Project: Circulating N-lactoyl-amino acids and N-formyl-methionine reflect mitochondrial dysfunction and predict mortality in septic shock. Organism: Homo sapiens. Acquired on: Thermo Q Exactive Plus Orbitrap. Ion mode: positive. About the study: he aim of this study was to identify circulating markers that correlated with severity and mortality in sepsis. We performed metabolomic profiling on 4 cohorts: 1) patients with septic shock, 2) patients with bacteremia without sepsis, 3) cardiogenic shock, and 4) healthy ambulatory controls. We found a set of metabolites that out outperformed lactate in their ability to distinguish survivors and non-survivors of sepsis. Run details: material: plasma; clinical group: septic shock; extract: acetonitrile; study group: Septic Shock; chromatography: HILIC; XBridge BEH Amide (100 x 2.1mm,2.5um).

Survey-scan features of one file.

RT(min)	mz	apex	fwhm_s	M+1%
6.83	451.005	1.8e5	13	-
6.83	287.146	1.4e5	7	-
6.83	629.152	1.3e5	7	-
6.83	396.990	1.1e5	12	-
6.83	268.102	7.7e4	6	-
6.83	420.162	7.2e4	5	-
6.83	230.121	6.9e4	11	-
6.83	407.214	6.3e4	6	-
6.83	446.164	5.9e4	33	-
6.83	731.729	5.9e4	6	-
6.85	403.084	7.3e5	7	15
6.85	84.044	5.7e5	75	-
6.85	451.203	1.5e5	6	-
6.85	385.073	1.3e5	6	-
6.85	215.016	9.6e4	11	-
6.85	263.170	6.8e4	7	-
6.85	689.081	6.5e4	12	-
6.85	391.093	6.2e4	6	-
6.85	103.095	5.7e4	37	-
6.87	323.181	8.8e5	7	14
6.87	129.066	7.8e5	17	7
6.87	329.201	4.3e5	7	-
6.87	473.149	4.0e5	5	16
6.87	425.065	2.0e5	7	-
6.87	206.102	1.4e5	7	-
6.87	758.569	1.1e5	25	72
6.87	431.086	1.0e5	6	-
6.87	264.119	9.9e4	23	-
6.87	782.568	9.6e4	16	-
6.87	71.060	9.4e4	7	-
6.87	73.076	8.9e4	297	-
6.87	212.122	7.1e4	6	-
6.87	353.191	6.4e4	8	-
6.87	367.207	6.0e4	6	-
6.89	132.077	1.0e6	35	-
6.89	337.196	8.1e5	6	18
6.89	177.087	6.2e5	40	-
6.89	343.216	4.3e5	6	-
6.89	351.212	3.7e5	6	22
6.89	157.061	2.8e5	81	-
6.89	357.233	2.1e5	6	-
6.89	257.074	2.0e5	22	-
6.89	175.108	1.2e5	10	-
6.89	163.116	9.8e4	33	-
6.89	263.088	9.4e4	10	-
6.89	211.069	8.8e4	11	-
6.89	249.155	8.6e4	7	-
6.89	176.103	8.1e4	30	-
6.89	263.106	7.1e4	7	-
6.89	161.038	7.1e4	8	-
6.89	387.151	6.8e4	9	-
6.89	242.067	5.8e4	19	-
6.89	153.158	5.7e4	29	-
6.91	102.091	8.2e5	39	-
6.91	450.158	4.2e5	6	40
6.91	359.043	2.3e5	13	-
6.91	135.096	1.7e5	28	-
6.91	481.132	1.0e5	29	-
6.91	381.025	9.8e4	10	-
6.91	318.129	8.7e4	21	-
6.91	428.176	8.1e4	5	-
6.91	466.132	6.4e4	6	-
6.93	241.070	5.8e5	22	24
6.93	114.066	5.2e5	74	-
6.93	163.144	2.9e5	11	-
6.93	342.188	2.6e5	6	-
6.93	445.160	1.9e5	70	-
6.93	350.228	1.2e5	6	-
6.93	472.986	1.1e5	12	-
6.93	365.105	1.1e5	7	-
6.93	164.921	9.8e4	10	-
6.93	70.065	7.4e4	15	-
6.93	511.163	7.1e4	9	-
6.93	430.162	6.5e4	65	-
6.93	217.130	6.1e4	5	-
6.93	356.249	5.7e4	7	-
6.95	300.167	3.6e5	9	-
6.95	317.132	3.5e5	7	-
6.95	232.140	2.9e5	7	-
6.95	277.139	2.4e5	11	-
6.95	323.152	1.7e5	7	-
6.95	347.121	1.6e5	10	-
6.95	283.160	1.1e5	9	-
6.95	186.912	1.0e5	9	-
6.95	249.072	8.3e4	9	-
6.95	168.946	7.4e4	10	-
6.95	234.918	6.8e4	10	-
6.95	339.126	6.4e4	5	-
6.95	280.132	6.0e4	12	-
6.97	114.091	4.9e5	186	-
6.97	331.147	4.4e5	10	12
6.97	359.124	1.3e5	40	-
6.97	333.106	1.2e5	6	-
6.97	353.141	8.3e4	10	-
6.97	257.043	6.6e4	16	-
6.97	299.011	6.5e4	9	-
6.97	288.119	5.8e4	21	-
6.99	239.139	4.9e5	7	11
6.99	689.211	2.4e5	7	28
6.99	134.027	2.4e5	17	-
6.99	332.193	1.2e5	7	-
7.02	88.022	1.1e5	21	-
7.02	436.142	1.0e5	6	-
7.02	157.074	6.5e4	31	-
7.04	110.071	1.2e6	31	5
7.04	255.047	8.4e5	17	8
7.04	219.134	4.9e5	7	10
7.04	297.175	4.3e5	6	-
7.04	277.029	3.5e5	14	-
7.04	122.027	3.0e5	17	-
7.04	255.134	2.4e5	7	-
7.04	318.177	1.8e5	10	-
7.04	293.003	1.7e5	14	-
7.04	314.182	1.6e5	7	-
7.04	593.050	1.4e5	11	-
7.04	319.161	1.2e5	9	-
7.04	577.086	1.0e5	9	-
7.04	285.999	8.8e4	14	-
7.04	273.145	7.1e4	7	-
7.04	615.032	6.0e4	11	-
7.06	291.155	8.6e5	6	13
7.06	147.113	3.7e5	31	8
7.06	151.983	3.4e5	14	-
7.06	242.030	2.2e5	15	-
7.06	571.068	2.1e5	10	20
7.06	130.086	2.0e5	29	-
7.06	74.024	1.3e5	11	-
7.06	547.001	1.2e5	10	-
7.06	195.026	1.1e5	11	-
7.06	243.109	7.7e4	11	-
7.06	189.123	6.4e4	9	-
7.06	503.037	6.1e4	6	-
7.06	74.006	6.1e4	11	-
7.06	192.015	5.8e4	21	-
7.08	324.165	2.6e5	9	18
7.08	525.019	2.3e5	10	-
7.08	234.136	1.6e5	6	-
7.08	265.122	1.2e5	7	-
7.08	232.129	1.1e5	5	-
7.08	248.151	9.6e4	6	-
7.08	246.145	8.8e4	7	-
7.08	322.951	6.2e4	20	-
7.08	599.068	5.9e4	10	-
7.08	224.095	5.6e4	70	-
7.10	284.995	1.2e6	15	-
7.10	306.977	3.4e5	21	-
7.10	300.969	1.7e5	15	-
7.10	286.991	1.2e5	14	-
7.10	322.077	7.0e4	6	-
7.10	203.150	6.4e4	12	-
7.10	150.004	6.4e4	18	-
7.10	375.098	6.2e4	43	-
7.10	153.999	5.8e4	15	-
7.12	177.999	3.1e5	18	-
7.12	120.011	2.7e5	19	-
7.12	243.145	2.0e5	16	-
7.12	404.954	1.3e5	24	-
7.12	304.162	1.3e5	9	-
7.12	147.005	1.2e5	18	-
7.12	504.180	1.1e5	5	-
7.12	303.166	8.9e4	6	-
7.12	131.053	8.2e4	41	-
7.12	305.146	7.2e4	9	-
7.12	119.082	7.0e4	33	-
7.12	346.969	6.0e4	23	-
7.12	382.973	5.7e4	15	-
7.14	144.102	3.4e5	8	-
7.14	266.161	1.2e5	10	-
7.14	195.006	9.0e4	13	-
7.16	148.060	5.7e4	24	-
7.18	204.134	8.9e5	11	8
7.18	225.123	5.3e5	9	13
7.18	226.116	3.5e5	13	-
7.18	223.075	2.9e5	11	-
7.18	242.090	1.6e5	13	-
7.18	245.057	1.0e5	11	-
7.18	277.151	6.5e4	5	-
7.20	724.722	1.1e6	13	75
7.20	193.010	9.7e5	15	5
7.20	205.118	5.3e5	9	8
7.20	302.135	3.3e5	13	13
7.20	166.086	1.6e5	24	10
7.20	210.025	1.2e5	15	-
7.20	133.061	1.1e5	26	-
7.20	224.113	9.2e4	10	-
7.20	120.081	9.2e4	27	-
7.20	735.713	6.7e4	13	72
7.20	178.983	5.7e4	14	-
7.22	93.065	2.7e5	33	-
7.22	120.066	2.2e5	24	-
7.22	370.073	1.6e5	10	-
7.22	132.102	1.4e5	46	-
7.22	276.155	1.3e5	8	-
7.22	182.081	1.3e5	23	-
7.22	231.077	7.5e4	15	-
7.22	227.100	7.2e4	6	-
7.22	106.050	6.9e4	24	-
7.22	142.086	6.4e4	10	-
7.24	109.060	1.6e5	24	-
7.24	251.160	1.2e5	9	-
